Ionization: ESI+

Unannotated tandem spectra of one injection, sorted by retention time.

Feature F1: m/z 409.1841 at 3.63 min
409.1840 100
365.1417 13
251.0775 4
391.1437 3
334.0952 3
207.0514 3
149.0163 3
281.0931 3
189.0437 2
278.1565 2
223.1311 2
366.1592 2
232.0938 2
265.0930 2
115.0389 2
227.0815 2

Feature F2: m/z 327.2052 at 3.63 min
327.2025 100
133.0836 89
89.0605 63
177.1119 55
325.1659 32
151.0979 10
195.1356 9
283.1743 8
291.1983 7
235.0430 7
269.1377 7
307.1364 7
163.1150 7
173.1296 6
220.0825 6
239.1553 6
259.0808 6
309.1850 6
225.1143 5
90.0576 5
181.0559 5
135.0913 5
205.0445 5
207.1158 5
274.1085 5
205.9675 5
265.1558 5
266.1408 5

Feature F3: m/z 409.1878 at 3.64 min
409.1833 100
173.1367 11
278.0988 8
192.0640 7
211.1204 7
278.1560 6
181.0947 6
279.1199 6
229.1118 5
249.0719 5
297.0061 5
135.0777 5
212.1025 5
233.0699 5
245.1017 5
250.1693 5
261.0487 5
237.1629 4
290.0863 4
365.1049 4
316.9877 4
349.2030 4
170.9158 4
352.1345 4
227.0889 4
283.1364 4
170.0313 3
196.1319 3

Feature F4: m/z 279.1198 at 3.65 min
279.1185 100
277.2021 13
261.1275 9
139.0479 8
186.9277 8
221.0891 7
248.0705 7
237.0968 7
99.0762 5
175.1411 5
96.9588 5
125.0939 5
149.0278 5
147.1054 5
243.1651 5
133.0629 5
174.9846 5
205.0998 5
161.0225 5
171.0396 5
188.9005 5
238.0795 5
153.0683 4
194.0675 4
268.0714 4
141.1625 4
149.0977 4
208.1400 3

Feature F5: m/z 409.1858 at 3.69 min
409.1834 100
100.1153 4
331.0674 3
407.1733 3
365.1482 3
226.1140 3
148.0358 3
286.1172 3
141.0961 3
406.0552 3
219.0273 3
257.2007 3
221.0745 3
225.0647 3
241.1413 2
242.2558 2
265.1378 2
245.0113 2
386.0093 2
209.1143 2
251.0767 2
365.0998 2
257.0568 2
393.1187 2
152.1392 2
195.0893 2
393.1627 2
263.9826 2

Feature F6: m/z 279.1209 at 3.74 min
279.1216 100
204.0728 6
205.1193 4
109.1015 4
129.0434 4
238.1112 4
147.1157 4
262.1496 3
203.1387 3
170.9701 3
218.1566 3
243.1217 3
207.1439 2
209.0589 2
160.9306 2
182.1367 2
151.0638 2
207.0500 2
112.0832 2
227.1283 2

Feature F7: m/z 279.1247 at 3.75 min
279.1216 100
107.0888 7
222.0807 7
263.2125 7
139.0840 7
269.0628 6
222.0441 6
177.0061 6
154.9285 6
207.1400 6
206.9242 5
243.1263 5
183.0579 5
188.0218 4
146.1101 4
155.1090 4
213.9889 4
97.0599 3
163.0284 3
189.1364 3
254.9582 3
124.9927 3

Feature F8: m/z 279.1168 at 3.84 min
279.1197 100
132.1014 7
211.0599 7
225.1511 7
115.0235 6
260.1196 6
187.0973 6
220.0608 6
141.0896 5
165.1278 5
242.0047 5

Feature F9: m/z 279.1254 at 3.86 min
177.0091 100
277.1709 100
120.0804 89
101.0637 86
121.0805 83
95.0507 77
261.1346 77
163.0302 74
201.0451 74
230.9579 74
140.0807 66
252.2513 66
203.0910 57
234.1497 57
187.0616 51
201.9213 49
234.0985 46

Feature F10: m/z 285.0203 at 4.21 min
156.0112 100
285.0179 41
108.0430 24
283.1496 12
157.0116 9
92.0479 6
158.0068 5
130.0095 3
265.1384 3
96.0408 2

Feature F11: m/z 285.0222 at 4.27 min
156.0109 100
285.0202 45
108.0437 16
283.1497 16
157.0158 7
158.0056 5
130.0144 3

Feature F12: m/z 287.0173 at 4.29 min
156.0115 100
285.0214 26
108.0457 24
287.0202 23
157.0139 17
158.0103 9
130.0146 5
92.0491 3
141.0896 3
245.0387 3
219.0424 3
130.0900 3
107.0514 3
233.0682 2
132.0155 2
238.9590 2
189.0479 2

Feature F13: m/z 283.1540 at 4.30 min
156.0117 100
283.1503 65
108.0441 15
211.0634 5
183.1055 4
92.0494 4
157.0167 4
281.1396 4
130.0210 4
259.2625 3
209.1184 3
249.1474 3
265.1320 2
266.1671 2
96.0463 2
139.0260 2
245.1167 2
247.1300 2
79.0182 2
87.0422 2
143.1240 2
171.0354 2
191.9600 2
205.1256 2
208.0033 2

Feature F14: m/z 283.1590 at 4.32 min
156.0115 100
108.0392 14
265.1402 9
241.0634 5
267.1471 4
130.0143 4
157.0513 4
262.0226 4
275.0308 3
92.0470 3
110.0599 3
205.1208 3
205.0908 3
221.1129 3
247.1322 3
257.0864 3
191.9691 2
129.0529 2
173.1333 2
150.0276 2
151.0991 2
180.1088 2
239.0879 2
163.0741 2
268.1503 2

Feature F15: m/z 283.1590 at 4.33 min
156.0112 100
108.0425 13
281.1327 9
265.1299 7
133.0913 4
266.1499 4
180.9924 4
102.0568 3
157.0158 3
221.0514 3
227.9739 3
281.0934 3
185.1325 3
174.0974 3
237.0767 3
233.0823 3
239.1474 3
224.0639 2
249.0812 2
267.1444 2
92.0500 2
123.0392 2
101.1136 2
174.0790 2
267.0086 2
269.1817 2
113.0226 2
165.0938 2

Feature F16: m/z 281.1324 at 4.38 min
281.1329 100
205.9804 50
199.0465 48
196.0620 42
202.0075 41
120.0781 39
195.1019 39
120.0613 36
181.0896 34
264.1410 34
222.1979 33
223.0925 33
122.0676 31
133.1025 31
194.0665 31
161.0016 30
231.9938 30
225.1611 28
279.1194 25

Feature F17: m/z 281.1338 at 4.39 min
281.1318 100
225.1093 16
110.1084 15
202.9647 13
205.1250 11
264.1275 11
188.9652 10
85.0847 10
263.0136 10
239.1729 10
262.1349 10
166.0889 9
95.0875 8
172.9519 8
222.0800 8
246.1217 8
225.8071 8
275.0035 8
240.1159 7
261.1458 7
279.2318 7
223.1440 7

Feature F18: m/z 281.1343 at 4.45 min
281.1355 100
113.0595 16
253.0108 16
208.1072 15
217.1275 15
263.1279 14
187.0282 12
226.1561 12
97.0631 11
185.0925 11
247.0987 11
244.8116 8

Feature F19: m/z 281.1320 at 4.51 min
281.1352 100
205.0641 19
84.0835 14
265.1069 11
207.0949 10
265.1552 9
221.1357 8
84.9613 7
267.1764 7
205.1219 7
226.9538 6
263.1279 6
107.0844 6
154.1223 6
196.1394 6
263.0875 6

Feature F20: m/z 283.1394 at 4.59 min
156.0102 100
266.0606 91
108.0412 81
134.9884 79
281.1406 65
152.0363 60
196.0328 58
225.1070 56
141.1280 54
86.0927 49
139.1118 47
184.0950 47
92.0478 44
139.0389 44
133.0346 42
269.2496 42
184.0154 37

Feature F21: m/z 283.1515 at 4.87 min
283.1534 100
228.0774 18
146.0242 11
240.0093 11
264.1835 11
223.0867 11
240.0526 11
91.0380 10
147.1132 8
247.1379 8
266.0554 8
99.0437 8
274.1372 8
84.9591 8
109.0642 8
168.1069 8
237.0448 8
123.0797 7
160.9505 7
166.9976 7
183.0954 7
209.1151 7
265.1743 7
279.0760 7
279.3142 7
113.0235 7
109.0932 6
157.0269 6

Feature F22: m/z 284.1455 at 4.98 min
156.0145 100
265.1516 85
191.1111 75
266.1572 75
148.0281 70
195.1118 59
222.1591 55
107.0855 53
267.1744 49
251.1181 45
124.0438 43
225.1027 42
159.0747 40
223.0835 36
139.0763 34
280.9170 34
224.1334 32
240.1700 30
263.0142 30

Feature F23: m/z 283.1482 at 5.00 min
283.1508 100
265.1371 15
281.1321 12
248.1693 9
126.0616 7
247.1351 7
151.0124 6
207.0962 6
205.0223 6
219.1099 6
133.0850 5
225.1413 5
229.0006 5
245.2180 5
259.0409 5
248.1203 5
245.9897 5
251.0790 4
266.1440 4
249.1466 4
258.0882 4
195.0282 4
265.2201 4
223.2354 4
178.0523 4

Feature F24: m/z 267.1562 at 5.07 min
267.1565 100
208.1144 12
181.1240 11
226.1627 10
249.1814 10
147.0776 10
254.1086 10
255.0756 9
106.0487 8
221.1106 8
191.1111 8
223.0370 8
149.0939 7
232.1439 7
207.1331 6
208.0757 6
203.1073 6
207.1113 6
241.0733 6
161.9770 5

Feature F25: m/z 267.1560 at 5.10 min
267.1563 100
249.1513 16
207.1086 14
196.0187 11
244.1368 9
150.0945 9
159.0861 9
231.1376 8
241.0297 8
111.0429 7
185.1145 7
189.1252 7
233.0740 7
117.0969 6
208.1050 6
203.1401 6
202.1093 5
248.1372 5
265.1310 5

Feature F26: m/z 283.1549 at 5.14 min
283.1534 100
281.1326 17
124.1179 13
241.0476 11
205.1186 9
243.0562 9
164.9661 8
280.9173 8
158.0685 6
161.0960 6
259.0794 6
165.0904 5

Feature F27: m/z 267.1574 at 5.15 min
267.1568 100
223.0974 14
265.1429 12
249.1519 11
161.0946 11
208.1063 10
265.0289 10
189.1349 9
225.0613 9
263.0153 9
109.0649 9
137.0590 9
209.0684 9
150.0664 8
182.1225 8
189.0839 8
231.1143 8
131.0861 7
199.9306 7
253.1163 7
135.0827 7
140.9841 7
221.1525 7
167.1108 7
237.0512 7
199.0916 6
216.9670 6

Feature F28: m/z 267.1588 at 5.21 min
267.1568 100
207.1021 16
249.1373 12
185.0756 8
131.0845 8
253.1113 7
206.9954 7
218.0054 7
250.1550 7
109.0667 7
177.0532 6
233.1230 6
206.0523 5
237.0159 5

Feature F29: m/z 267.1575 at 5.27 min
267.1543 100
114.0548 10
215.0885 8
232.1348 8
99.0451 7
97.1021 7
141.0857 7
232.8947 6
121.0990 6
169.1071 6
194.0511 6
248.1381 6
173.0113 6

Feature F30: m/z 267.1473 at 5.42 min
249.1510 100
150.1471 88
91.0564 63
185.0002 53
144.0560 51
207.0940 49
108.0876 47
155.0903 45
240.1522 45
165.0066 43
187.0418 43
208.0921 43
260.9533 43
265.1432 43
195.0308 41
211.0560 41
123.0422 39
219.0472 39
203.0390 37
231.1351 35
250.1077 31

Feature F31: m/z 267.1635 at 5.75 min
251.1272 100
235.1435 90
257.1631 77
183.0174 75
209.1126 70
243.1011 67
207.0952 62
225.0899 62
244.9625 62
265.1502 62
213.1287 57
101.0509 50
161.0949 50
115.0562 40

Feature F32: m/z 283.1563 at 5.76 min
283.1521 100
225.1152 22
265.1463 17
281.1523 15
143.0536 12
129.0920 10
177.1081 10
263.1000 9
166.0927 9
243.1146 9
268.0783 9
121.0960 8
266.1500 8
265.1101 8
154.0888 7
218.1006 7
277.0276 7
196.0471 7
267.1802 7
229.0604 6
275.0762 6
127.0370 6

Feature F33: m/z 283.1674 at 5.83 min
281.1335 100
153.0518 56
263.1324 53
109.0629 50
261.0223 50
199.0646 48
112.0916 47
236.0997 47
152.0345 45
266.1553 45
185.0621 44
95.0859 42
265.2077 39
281.1623 39
151.0992 37
181.1262 37
181.0814 35
110.9739 31
183.9773 31
219.1207 31
98.1018 29
122.0715 29
201.0431 29

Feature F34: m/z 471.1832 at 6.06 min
471.1870 100
469.1693 46
234.0881 14
235.0922 13
469.2523 11
259.0802 11
320.0960 10
311.0787 9
269.1636 8
441.7419 8
288.9355 8
291.0337 7
235.0306 7
347.0999 7
441.1688 7
148.9334 6
237.9096 6
313.0390 6
337.1365 6
361.1334 6
415.8896 6

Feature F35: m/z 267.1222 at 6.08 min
231.1151 100
249.1561 93
194.0490 83
151.0153 79
230.1313 79
261.0266 72
86.9658 69
223.0960 69
213.1088 66
241.0447 62
247.0470 62
127.0722 59
229.0685 55

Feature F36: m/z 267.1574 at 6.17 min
267.1561 100
235.0753 9
221.0753 9
131.0231 8
159.1177 8
257.1353 8
207.1112 7
211.1283 7
249.1423 7
83.0848 6
125.0594 6
208.0984 6
251.1202 6
185.0638 5
253.1667 5
151.1107 5
246.0346 5
250.1404 5
204.0155 4
236.0957 4

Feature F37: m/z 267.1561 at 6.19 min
267.1585 100
249.1471 26
181.0441 19
231.1187 16
238.0244 10
128.9877 8
194.0602 8
213.1302 8
246.0761 8
98.0725 8
177.0331 7
101.0600 7
131.0865 7
197.0777 7
233.0674 7
265.1078 7
87.0509 6
136.0351 6
222.9528 6
221.0938 6
181.1906 5

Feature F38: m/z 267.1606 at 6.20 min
213.1149 100
209.0814 71
239.0210 71
255.0379 69
207.0994 63
208.1116 63
232.1199 63
111.0777 60
224.0310 60
82.0742 58
176.0578 58
209.1138 58
225.0735 52
167.1072 50
233.1034 50
249.1462 50
256.0510 50
257.0970 48
173.0961 44
211.0421 44
121.0996 42
254.0526 37
168.0607 35
162.0615 33

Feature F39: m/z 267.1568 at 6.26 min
267.1564 100
228.0851 13
238.0363 10
252.0616 9
207.0651 9
209.0924 9
207.1425 7
145.9803 6
231.1266 6
249.1527 6
98.9770 6
194.0804 6
158.1020 5
164.9867 5
168.9795 5
183.0248 5
261.0639 5
247.2455 5
251.0375 5
259.0155 5
215.9753 4
240.0521 4
112.0852 4
213.1069 4

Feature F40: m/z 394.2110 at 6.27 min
394.2131 100
347.1742 29
237.1143 22
149.0616 21
187.0666 21
265.1031 21
271.1063 21
316.0698 21
294.0478 19
224.1677 18
251.1045 18
325.1643 17
279.1214 16
233.1327 15
253.0709 15

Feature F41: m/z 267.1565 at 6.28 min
267.1574 100
189.1224 11
226.0157 7
240.1504 7
249.1487 7
167.0921 7
210.0794 6
109.1090 6
178.1629 5
152.0315 5
181.0869 5
219.0833 5
231.1190 5
125.0580 4
233.1372 4
178.0513 4

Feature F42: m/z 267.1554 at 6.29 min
267.1587 100
232.0483 8
157.0634 6
205.0893 5
139.0727 5
185.0075 5
202.0421 5
256.0538 4
195.0631 4
250.1452 4
111.0825 4
165.1199 4
189.1319 4
198.9597 4
177.0039 3
215.1435 3
209.0692 3
217.0491 3

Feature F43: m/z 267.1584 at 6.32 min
158.0721 100
191.0991 68
173.1010 61
192.0856 61
182.0002 57
98.9733 54
240.9463 54
207.1148 50
84.9596 46
161.0990 46
166.0143 46
241.0310 39
249.1524 39
202.0661 38
232.0587 38
237.0210 38
86.0961 34
157.0767 34
165.0854 34
249.1046 34
167.0473 32
175.1109 32
205.1207 32
208.1171 30

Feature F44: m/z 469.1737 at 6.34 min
469.1699 100
197.9977 41
415.9819 41
329.1232 37
260.0755 35
358.0776 35
271.0428 33
406.0948 31
444.1753 31
249.0679 29
307.1169 29
466.6985 29
245.0648 28
467.2386 28
211.0890 27
234.0879 27
333.1057 27
337.1082 27
459.7156 27
143.0497 26
185.0453 26
213.1166 26
279.1216 26
356.0248 26
135.0018 23
467.1176 23
287.1573 22
259.0126 21

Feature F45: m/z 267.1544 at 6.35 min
267.1550 100
249.1469 11
145.1019 6
265.1541 5
115.0538 5
134.0259 4
222.1835 4
165.0311 4
205.1411 4
214.1290 4
88.0433 4
241.0429 4
125.0981 4
141.0905 4
227.0385 4
89.0579 3
151.0690 3
195.1009 3
203.0932 3
181.1014 3
157.0844 3
249.0790 3

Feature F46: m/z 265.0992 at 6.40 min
244.0738 100
253.0795 98
139.0090 93
209.1106 79
165.0901 74
240.9380 71
168.9117 64
213.1153 62
249.1474 62
193.0055 55
249.0672 52
83.0199 48
174.9857 45
207.0284 45
261.0612 40
263.0986 38

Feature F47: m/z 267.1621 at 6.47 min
210.9898 100
249.1473 95
205.0519 81
150.0749 76
213.1127 67
207.0997 57
265.1354 48
193.0329 45
230.9902 40
86.9539 38
127.1111 38

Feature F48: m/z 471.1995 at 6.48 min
469.1666 100
342.9250 45
256.0790 34
185.0407 33
268.1682 31
411.1204 29
309.0034 28
236.0918 26
232.0645 25
284.9676 22
463.7250 22
179.1039 21
261.0267 21
439.1596 19
202.0381 18
373.1199 18
405.0800 18
97.0266 17
113.0207 17
225.1121 17
234.0879 17
243.0590 17
253.9733 17
283.0780 17
399.0887 17
413.0505 17
463.0092 17
245.9401 16

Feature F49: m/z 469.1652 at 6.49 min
469.1705 100
213.1074 20
157.0553 16
182.0543 15
430.2356 15
233.0693 14
239.1301 14
167.0884 13
245.0023 13
259.0795 13
267.1006 13
410.2405 13
231.0674 12
201.1024 12
353.0085 12
353.0407 12
392.8601 12
186.1696 11
232.0745 11
441.1673 11
95.0455 11
279.1645 11
185.0410 10
241.1458 10
277.1022 10
393.9727 10
267.1534 10
313.1051 10

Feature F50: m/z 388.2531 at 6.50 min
371.2289 100
89.0605 29
388.2531 21
177.1126 17
372.2288 14
133.0853 12
283.0395 6
221.1399 6
134.0878 5
386.1577 5
320.0945 3
266.0826 3
269.0322 3
195.1185 3
230.0455 3
266.1570 3
302.0242 3
302.9394 3
178.0717 3
298.2433 3
327.1892 3
237.1160 3
359.1083 3
191.0692 2
265.1696 2
369.6985 2
375.0149 2
178.1109 2

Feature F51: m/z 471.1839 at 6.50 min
471.1821 100
469.1710 39
234.0711 15
232.0678 12
411.0017 12
140.0639 9
469.2104 9
307.1174 8
469.0999 7
219.0131 7
277.0779 7
199.0289 6
267.1601 6
469.0381 6
271.1105 6
283.1451 6
367.0348 5
87.0466 5
151.1467 5
214.9538 5
234.0984 5
323.0447 5
409.1198 5
457.1698 5
241.1402 5
425.1778 5
145.0522 5
